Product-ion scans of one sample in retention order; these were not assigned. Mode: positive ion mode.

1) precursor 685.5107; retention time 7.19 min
mass_to_charge: [324.673,640.304,424.329,600.169,94.902,419.319,368.853,206.117,642.478,96.864,276.342,118.941,608.174,468.831,657.966,323.211,327.885,632.984,500.298,352.158,433.518,602.028,580.824,306.920,453.301]
abundance: [1.000,0.802,0.791,0.763,0.732,0.633,0.595,0.594,0.594,0.581,0.541,0.529,0.518,0.515,0.497,0.482,0.479,0.476,0.476,0.475,0.458,0.440,0.437,0.436,0.406]

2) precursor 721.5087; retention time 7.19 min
mass_to_charge: [59.062,90.971,560.793,605.582,48.926,399.366,699.914,398.237,459.266,509.448,173.185,67.991,696.701,503.361,458.024,172.174,42.903,620.918,307.121,446.821,48.969,147.863,235.849,383.653,103.013,615.086,580.794,664.407,230.935]
abundance: [1.000,0.245,0.225,0.086,0.078,0.048,0.045,0.045,0.042,0.040,0.039,0.036,0.035,0.034,0.034,0.033,0.033,0.033,0.033,0.033,0.033,0.031,0.031,0.030,0.030,0.030,0.030,0.030,0.030]

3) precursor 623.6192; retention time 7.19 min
mass_to_charge: [59.061,494.290,45.032,265.173,318.929,265.220,111.890,183.922,256.869,618.045,40.918,139.005,598.637,177.184,388.208,574.639]
abundance: [1.000,0.262,0.156,0.142,0.103,0.073,0.065,0.063,0.063,0.055,0.054,0.054,0.051,0.049,0.049,0.049]

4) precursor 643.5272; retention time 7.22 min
mass_to_charge: [643.527,517.674,459.261,568.282,223.154,86.079,228.775,511.184,95.855,594.091,456.193,477.099,387.022,381.717,349.339,297.791,562.749,204.027,160.179]
abundance: [1.000,0.130,0.075,0.067,0.052,0.052,0.048,0.046,0.044,0.044,0.041,0.041,0.040,0.039,0.039,0.039,0.039,0.039,0.037]

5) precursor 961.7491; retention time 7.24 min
mass_to_charge: [961.748,640.866,610.364,351.144,249.964,895.534,282.111,766.241,958.167,297.167,838.895,391.731,417.498,333.935,691.595,944.383,299.270,368.247,51.020,817.267,691.253,580.548,200.771,891.226,682.427,765.356,252.277,528.057,470.723,612.644,729.285]
abundance: [1.000,0.123,0.092,0.069,0.057,0.049,0.042,0.041,0.039,0.039,0.039,0.035,0.035,0.031,0.030,0.029,0.028,0.028,0.028,0.028,0.028,0.027,0.027,0.027,0.026,0.026,0.026,0.026,0.026,0.026,0.024]

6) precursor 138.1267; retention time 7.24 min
mass_to_charge: [57.069,81.057,42.035,120.077,122.061,120.102,104.851,130.104,44.969]
abundance: [1.000,0.879,0.469,0.384,0.290,0.219,0.135,0.124,0.113]

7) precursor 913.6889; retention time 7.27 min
mass_to_charge: [913.692,597.803,590.400,136.036,535.440,742.402,407.117,156.091,723.710,226.788,241.223,638.530,633.445,673.720,226.832,634.025,399.033,903.423,342.705,586.317,167.082,516.799,572.422,193.117,393.259,475.031,767.878,779.701,61.063,161.104,712.566,130.940,222.896,824.547,793.658]
abundance: [1.000,0.087,0.038,0.035,0.032,0.030,0.027,0.026,0.025,0.025,0.024,0.023,0.023,0.023,0.022,0.020,0.020,0.020,0.019,0.019,0.019,0.019,0.018,0.018,0.018,0.018,0.018,0.018,0.018,0.018,0.018,0.018,0.018,0.018,0.018]

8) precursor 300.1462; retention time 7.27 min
mass_to_charge: [106.061,282.125,93.058,64.977,227.092,137.000,165.119,210.940,80.018,261.817,163.108,251.939,178.074,128.094,217.795,224.150,137.027]
abundance: [1.000,0.432,0.323,0.261,0.235,0.195,0.149,0.148,0.120,0.120,0.120,0.113,0.105,0.102,0.100,0.093,0.092]

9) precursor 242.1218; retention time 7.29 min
mass_to_charge: [106.068,178.069,155.061,214.104,81.076,95.058,83.994,107.022,81.096,71.916,93.058,106.121,40.051,78.052]
abundance: [1.000,0.306,0.281,0.212,0.200,0.141,0.134,0.078,0.071,0.070,0.068,0.067,0.066,0.065]

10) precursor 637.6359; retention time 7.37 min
mass_to_charge: [327.333,593.595,141.156,309.328,317.299,327.388,310.320,89.058,508.194,479.054,328.337,89.095,435.916,465.317,594.650,310.371,575.576,310.818,575.643,351.318,461.672,76.905,394.777,629.800,232.789,410.067,476.775,267.273,475.333,338.655,213.967]
abundance: [1.000,0.452,0.196,0.188,0.185,0.142,0.125,0.122,0.119,0.105,0.065,0.062,0.060,0.060,0.060,0.059,0.059,0.051,0.050,0.046,0.045,0.045,0.045,0.042,0.042,0.042,0.042,0.039,0.039,0.039,0.039]

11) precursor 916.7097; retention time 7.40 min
mass_to_charge: [916.698,807.691,226.193,619.443,319.235,572.340,281.352,263.747,312.316,161.917,805.575,309.669,583.468,579.247,606.502,371.206,619.498,672.808,698.393,180.011,188.775,564.719,72.003,285.287,588.308,852.674,619.572,99.127,412.722,72.986,734.287]
abundance: [1.000,0.115,0.069,0.063,0.045,0.045,0.042,0.042,0.042,0.039,0.037,0.035,0.034,0.033,0.032,0.032,0.032,0.032,0.032,0.031,0.031,0.031,0.029,0.029,0.029,0.029,0.029,0.029,0.029,0.029,0.029]

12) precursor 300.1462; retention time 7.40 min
mass_to_charge: [300.150,106.062,45.032,163.142,229.180,191.153,262.974,168.073,80.053,252.088,163.181,253.740,106.104,89.060,45.054,106.986,125.835,152.872,199.848,133.992,60.938,191.079]
abundance: [1.000,0.739,0.560,0.326,0.311,0.250,0.233,0.228,0.181,0.154,0.151,0.131,0.127,0.124,0.116,0.106,0.103,0.103,0.096,0.095,0.090,0.087]

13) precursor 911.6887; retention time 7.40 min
mass_to_charge: [616.497,261.212,876.722,123.120,335.269,633.418,615.502,173.132,490.089,137.135,529.414,93.907,338.281,597.485,161.122,598.489,693.197,531.739,133.078,637.464,659.529,270.213,909.535,539.422,263.227,597.612,896.813,561.060,736.124,876.583,634.474,328.139,338.358,397.452,875.719,904.705]
abundance: [1.000,0.826,0.797,0.632,0.530,0.496,0.486,0.462,0.446,0.439,0.424,0.418,0.412,0.354,0.332,0.320,0.295,0.282,0.260,0.248,0.241,0.236,0.228,0.206,0.203,0.193,0.181,0.180,0.163,0.163,0.159,0.158,0.158,0.149,0.147,0.136]

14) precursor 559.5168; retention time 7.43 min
mass_to_charge: [559.510,158.962,373.169,441.795,329.917,456.010,445.426,155.855,423.363,526.106,491.523,346.810,93.880,42.903,170.182,133.030,215.996,471.677,529.055,90.081,263.714,540.158,99.070,194.204,365.102]
abundance: [1.000,0.263,0.071,0.051,0.046,0.043,0.040,0.040,0.040,0.040,0.039,0.039,0.037,0.036,0.036,0.036,0.036,0.036,0.036,0.035,0.034,0.033,0.032,0.032,0.032]

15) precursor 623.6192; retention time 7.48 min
mass_to_charge: [59.064,60.056,339.295,99.009,565.573,45.045,605.336,551.522,501.881,452.973,319.391,202.929,620.603,413.377,240.280,275.283,375.334,309.309,47.031,145.915,538.409,289.780]
abundance: [1.000,0.269,0.213,0.188,0.139,0.126,0.104,0.104,0.084,0.083,0.073,0.062,0.058,0.057,0.057,0.055,0.053,0.052,0.052,0.052,0.052,0.050]

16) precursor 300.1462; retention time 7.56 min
mass_to_charge: [106.062,109.005,241.033,282.136,258.093,241.148,137.009,171.971,71.092,172.016,109.045,224.219,271.215,145.867,107.116,74.948,242.853]
abundance: [1.000,0.216,0.189,0.186,0.170,0.139,0.121,0.120,0.108,0.099,0.069,0.069,0.066,0.062,0.055,0.052,0.051]

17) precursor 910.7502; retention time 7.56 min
mass_to_charge: [875.708,595.463,598.492,245.212,597.480,595.520,534.878,541.433,710.619,663.563,599.476,50.052,367.796,359.278,595.646,634.227,622.679,768.692,782.709,469.079,760.105,765.597,305.334,330.342,228.056,132.983,856.099,597.967,830.894,375.001,598.024,365.113,796.213,348.867,135.114,49.013]
abundance: [1.000,0.552,0.493,0.333,0.299,0.265,0.208,0.177,0.167,0.163,0.130,0.129,0.128,0.126,0.120,0.120,0.112,0.112,0.108,0.105,0.104,0.103,0.102,0.102,0.101,0.099,0.098,0.096,0.096,0.096,0.095,0.092,0.091,0.090,0.089,0.088]

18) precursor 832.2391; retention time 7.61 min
mass_to_charge: [355.068,281.046,341.018,221.078,700.615,503.117,133.083,415.032,429.076,832.230,429.135,504.364,357.968,529.383,287.037,251.100,341.085,355.240,282.056,97.107,121.011,460.843,603.499,791.034,700.971,749.241,700.870,251.183,497.142,547.268,661.419,260.120,416.466,40.001,761.985,708.830]
abundance: [1.000,0.241,0.148,0.131,0.118,0.099,0.089,0.074,0.065,0.063,0.061,0.058,0.058,0.044,0.040,0.033,0.033,0.033,0.032,0.031,0.029,0.028,0.028,0.028,0.028,0.027,0.026,0.026,0.026,0.026,0.025,0.025,0.025,0.024,0.024,0.022]

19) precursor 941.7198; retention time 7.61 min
mass_to_charge: [941.724,60.055,677.794,339.161,888.569,165.111,568.062,659.578,532.870,319.853,60.079,612.269,714.392,529.729,834.839,119.000,559.673,89.045,560.965,273.048,416.664,555.848,473.268,562.751,556.051,787.420,829.785,536.265,345.750,240.185,861.144,929.101]
abundance: [1.000,0.247,0.121,0.100,0.091,0.081,0.073,0.070,0.064,0.055,0.043,0.038,0.038,0.038,0.036,0.035,0.035,0.034,0.032,0.031,0.030,0.030,0.028,0.028,0.027,0.027,0.027,0.027,0.025,0.025,0.025,0.025]

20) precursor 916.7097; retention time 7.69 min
mass_to_charge: [916.711,635.451,133.101,159.107,636.455,354.919,647.547,637.446,90.046,581.737,325.653,545.326,332.394,783.606,263.297,877.919,637.523,114.959,222.999,165.827,368.291,469.727]
abundance: [1.000,0.185,0.102,0.060,0.055,0.039,0.033,0.029,0.028,0.028,0.026,0.025,0.024,0.024,0.024,0.022,0.022,0.020,0.020,0.020,0.020,0.020]

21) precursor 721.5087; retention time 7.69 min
mass_to_charge: [59.061,169.092,451.272,597.232,179.785,580.533,512.254,503.404,450.897,470.997,97.883,391.133,210.969,593.420,700.796,451.409,572.232,376.093,580.616,304.199,442.158,578.542,259.314,383.435,449.398,274.982,469.702,58.023,532.190,556.174]
abundance: [1.000,0.117,0.056,0.054,0.046,0.035,0.033,0.029,0.028,0.022,0.021,0.020,0.019,0.018,0.018,0.018,0.018,0.017,0.017,0.017,0.017,0.017,0.017,0.017,0.017,0.016,0.016,0.016,0.016,0.016]

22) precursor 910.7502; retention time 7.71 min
mass_to_charge: [595.461,875.718,614.494,599.502,261.220,91.050,259.205,593.463,857.681,521.431,910.743,591.593,571.479,796.554,613.533,589.620,497.367,127.126,327.125,615.464,171.113,171.156,449.343,875.821,503.851,416.994,601.495,547.337,764.563,602.537,600.493,241.210,599.564,430.246,566.599,576.486]
abundance: [1.000,0.705,0.345,0.325,0.318,0.306,0.242,0.226,0.208,0.203,0.196,0.169,0.169,0.164,0.111,0.104,0.102,0.100,0.099,0.096,0.088,0.086,0.085,0.084,0.083,0.082,0.079,0.079,0.077,0.077,0.072,0.071,0.071,0.071,0.071,0.071]

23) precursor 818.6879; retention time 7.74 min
mass_to_charge: [491.378,629.548,521.422,81.070,107.083,601.510,121.106,151.143,492.358,713.044,523.796,711.234,263.232,297.883,783.641,317.372,95.082,438.806,522.417,745.883,417.128,465.788,811.177,470.885,383.353,522.482,109.104,348.666,97.050,545.523,81.950,761.576,801.716,272.330,639.387,298.058]
abundance: [1.000,0.797,0.522,0.258,0.190,0.092,0.089,0.087,0.079,0.076,0.052,0.052,0.052,0.049,0.047,0.042,0.040,0.039,0.034,0.033,0.033,0.032,0.032,0.032,0.030,0.030,0.030,0.030,0.030,0.030,0.029,0.029,0.028,0.027,0.027,0.027]

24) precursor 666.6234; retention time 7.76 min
mass_to_charge: [648.616,631.572,367.317,339.283,497.270,102.123,498.256,336.965,298.259,123.112,112.075,280.247,368.390,121.098,117.088,665.102,649.612,557.500,393.288,339.341,316.261,356.067,89.059,484.407,452.002,339.902,135.117,194.117,645.852,135.146,125.992,263.857,467.317,481.406,282.924,573.812]
abundance: [1.000,0.995,0.588,0.491,0.416,0.274,0.247,0.242,0.224,0.187,0.176,0.161,0.149,0.145,0.139,0.139,0.128,0.108,0.107,0.103,0.103,0.103,0.101,0.095,0.094,0.088,0.083,0.078,0.078,0.074,0.073,0.072,0.071,0.071,0.067,0.067]

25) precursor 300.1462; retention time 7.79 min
mass_to_charge: [300.143,106.064,106.091,45.032,56.938,255.287,173.158,93.053,151.130,107.146,121.018,242.135,298.276,219.266,69.103,272.262]
abundance: [1.000,0.761,0.254,0.217,0.119,0.109,0.085,0.081,0.077,0.070,0.062,0.062,0.058,0.057,0.053,0.053]

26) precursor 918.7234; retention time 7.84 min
mass_to_charge: [918.718,97.098,857.699,550.792,79.055,321.230,601.492,218.211,336.990,637.485,244.060,461.691,550.854,83.084,414.230,722.690,869.716,537.210,527.318,318.929,304.208,893.954,462.360,275.977,418.202,839.692,664.269,60.977]
abundance: [1.000,0.064,0.060,0.052,0.042,0.032,0.025,0.021,0.020,0.019,0.019,0.018,0.018,0.018,0.016,0.015,0.015,0.014,0.014,0.014,0.014,0.013,0.013,0.013,0.013,0.013,0.012,0.012]

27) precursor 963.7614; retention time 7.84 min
mass_to_charge: [963.762,682.806,754.914,207.976,818.219,382.859,651.470,755.132,382.918,705.409,490.876,617.504,525.032,836.932,367.270,634.111,751.619,203.093,113.861,578.185,651.578,551.550,866.028,121.138,667.521,770.938]
abundance: [1.000,0.045,0.036,0.027,0.023,0.022,0.019,0.019,0.017,0.017,0.017,0.016,0.016,0.016,0.016,0.015,0.015,0.015,0.014,0.014,0.014,0.014,0.014,0.013,0.013,0.013]

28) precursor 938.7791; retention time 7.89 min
mass_to_charge: [903.749,625.522,595.469,261.213,904.722,259.199,227.115,207.208,383.082,734.641,175.149,831.670,551.461,625.665,99.079,903.873,627.547,626.542,69.045,243.210,715.883,373.307,938.772,521.458,161.134,904.340,599.518,291.261,912.381,521.526,904.029,389.431,461.237,597.469,683.530,885.731]
abundance: [1.000,0.808,0.472,0.414,0.245,0.192,0.179,0.150,0.129,0.129,0.115,0.114,0.111,0.107,0.104,0.100,0.100,0.094,0.093,0.079,0.078,0.076,0.073,0.072,0.070,0.069,0.068,0.067,0.065,0.065,0.063,0.063,0.063,0.060,0.059,0.053]

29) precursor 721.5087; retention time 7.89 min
mass_to_charge: [59.062,517.308,441.294,133.095,337.092,351.146,330.961,591.615,592.160,385.024,365.364,346.400,130.175,320.891,579.163,416.090,403.729,507.401,422.134,411.289,636.153,658.718,378.681,152.153,130.151,424.310,293.248,580.436]
abundance: [1.000,0.197,0.153,0.139,0.121,0.112,0.098,0.092,0.092,0.088,0.079,0.077,0.074,0.073,0.073,0.072,0.072,0.072,0.066,0.066,0.066,0.066,0.066,0.063,0.062,0.062,0.060,0.060]

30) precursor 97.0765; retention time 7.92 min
mass_to_charge: [56.051,42.035,97.079,56.947]
abundance: [1.000,0.675,0.557,0.074]

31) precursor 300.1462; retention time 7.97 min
mass_to_charge: [300.143,93.059,106.066,283.121,137.010,166.041,90.974,282.123,106.111,89.053,222.990,229.288,168.043,42.061,276.116,169.053,82.076,242.171,181.087]
abundance: [1.000,0.505,0.489,0.129,0.122,0.106,0.091,0.086,0.086,0.082,0.081,0.071,0.067,0.066,0.064,0.064,0.064,0.059,0.057]

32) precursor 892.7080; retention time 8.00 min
mass_to_charge: [892.708,840.289,320.212,613.483,534.850,847.195,814.846,845.395,319.125,573.568,688.749,221.920,188.910,766.670,523.178,425.126,795.743,392.471,525.798,511.769,85.102,162.098,526.112,821.895,47.043,249.781,885.573,299.877,311.191,453.132]
abundance: [1.000,0.198,0.096,0.073,0.032,0.027,0.027,0.027,0.025,0.024,0.024,0.023,0.022,0.022,0.021,0.021,0.021,0.021,0.021,0.020,0.020,0.020,0.020,0.020,0.020,0.019,0.019,0.018,0.018,0.018]

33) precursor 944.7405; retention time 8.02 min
mass_to_charge: [944.740,619.473,933.790,887.646,720.255,822.666,150.009,570.229,736.391,485.011,696.816,880.657,484.136,196.082,450.311,780.794,587.431,874.637,294.676,267.160,829.092,94.096,733.882,653.289,603.085,793.493,879.723,81.067,451.308,409.323,343.225]
abundance: [1.000,0.035,0.027,0.025,0.024,0.023,0.021,0.019,0.019,0.017,0.017,0.017,0.017,0.017,0.016,0.016,0.016,0.016,0.016,0.016,0.015,0.015,0.015,0.015,0.015,0.015,0.015,0.015,0.014,0.014,0.014]

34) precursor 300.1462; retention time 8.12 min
mass_to_charge: [106.068,93.056,55.050,300.142,133.084,108.082,118.909,89.062,107.848,51.954,99.866,106.114,252.951,235.266,87.057,109.011]
abundance: [1.000,0.648,0.579,0.526,0.438,0.255,0.133,0.117,0.104,0.095,0.084,0.083,0.080,0.076,0.076,0.074]

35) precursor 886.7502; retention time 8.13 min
mass_to_charge: [851.708,571.463,595.513,852.699,420.868,596.450,63.072,261.214,595.466,124.929,498.428,576.503,217.218,453.991,575.498,809.536,773.013,659.235,575.866,810.673,739.568,452.882,471.322,614.828,852.781,617.495,868.934,794.925,599.046,311.245,799.669,437.147,695.410,309.147,695.357,521.446]
abundance: [1.000,0.239,0.232,0.221,0.218,0.211,0.191,0.181,0.172,0.149,0.146,0.144,0.133,0.131,0.128,0.111,0.100,0.099,0.094,0.093,0.091,0.089,0.088,0.084,0.084,0.080,0.077,0.075,0.070,0.068,0.068,0.063,0.063,0.062,0.058,0.057]

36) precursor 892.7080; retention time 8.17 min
mass_to_charge: [892.700,613.465,867.097,635.453,295.096,471.507,599.561,148.046,599.488,97.884,589.479,353.972,448.034,687.145,874.685,230.786,57.071,202.038,739.869,285.157,125.135,827.092,529.518,750.200,285.083,477.664,486.278,829.519,867.195,731.208]
abundance: [1.000,0.109,0.093,0.049,0.031,0.026,0.025,0.023,0.022,0.022,0.021,0.020,0.020,0.020,0.020,0.019,0.019,0.019,0.019,0.019,0.019,0.019,0.018,0.018,0.018,0.018,0.018,0.017,0.017,0.017]

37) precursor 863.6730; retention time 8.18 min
mass_to_charge: [863.670,59.060,215.190,726.931,570.447,629.781,567.410,621.831,561.767,203.012,583.415,713.025,784.602,492.897,153.896,432.377,66.094,512.862,139.930,408.044,570.903,571.378,422.960,537.634,207.131,769.852,277.099,178.177,475.532,292.845,588.363,44.039,67.939,469.016,485.352,328.273]
abundance: [1.000,0.172,0.100,0.069,0.068,0.065,0.064,0.059,0.052,0.050,0.048,0.048,0.046,0.046,0.042,0.040,0.040,0.039,0.039,0.039,0.038,0.038,0.038,0.036,0.036,0.036,0.036,0.036,0.035,0.035,0.035,0.035,0.035,0.035,0.035,0.034]

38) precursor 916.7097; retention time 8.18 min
mass_to_charge: [916.700,635.464,317.208,602.523,322.707,600.476,221.132,221.162,535.746,778.890,400.836,880.725,145.097,173.032,369.052,871.783,619.515,703.569,680.374,618.550,778.655,602.603,909.320,443.474,199.255,287.347,888.385,52.027,207.170,604.876,228.844,386.443,332.948]
abundance: [1.000,0.187,0.120,0.080,0.055,0.043,0.042,0.037,0.037,0.033,0.030,0.029,0.027,0.026,0.026,0.024,0.024,0.023,0.023,0.022,0.021,0.020,0.020,0.020,0.020,0.020,0.020,0.019,0.019,0.019,0.019,0.019,0.018]

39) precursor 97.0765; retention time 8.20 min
mass_to_charge: [97.074,56.051,41.024,42.035,56.075]
abundance: [1.000,0.407,0.276,0.243,0.121]

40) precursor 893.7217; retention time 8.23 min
mass_to_charge: [893.719,317.204,853.651,879.672,874.882,703.143,762.731,613.472,643.317,151.047,317.250,264.971,464.229,53.024,682.149,612.142,544.244,839.643,479.210,738.341,611.164,277.217,808.440,285.870,489.969,887.917,705.546,634.662,168.098,366.860,702.879,523.060,611.521,579.896,599.423,482.485]
abundance: [1.000,0.092,0.058,0.040,0.033,0.031,0.029,0.027,0.024,0.024,0.023,0.022,0.022,0.022,0.022,0.022,0.020,0.020,0.020,0.018,0.017,0.017,0.017,0.017,0.016,0.016,0.016,0.016,0.016,0.016,0.016,0.016,0.016,0.016,0.016,0.016]

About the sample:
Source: Arabidopsis thaliana
Method: Q-TOF positive MS/MS
Genotype: transgenic line 133 (introduced gene)
Data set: Metabolomics Workbench ST000320 - GNPS - Single treatment gene impact on Arabidopsis metabolites
Accession: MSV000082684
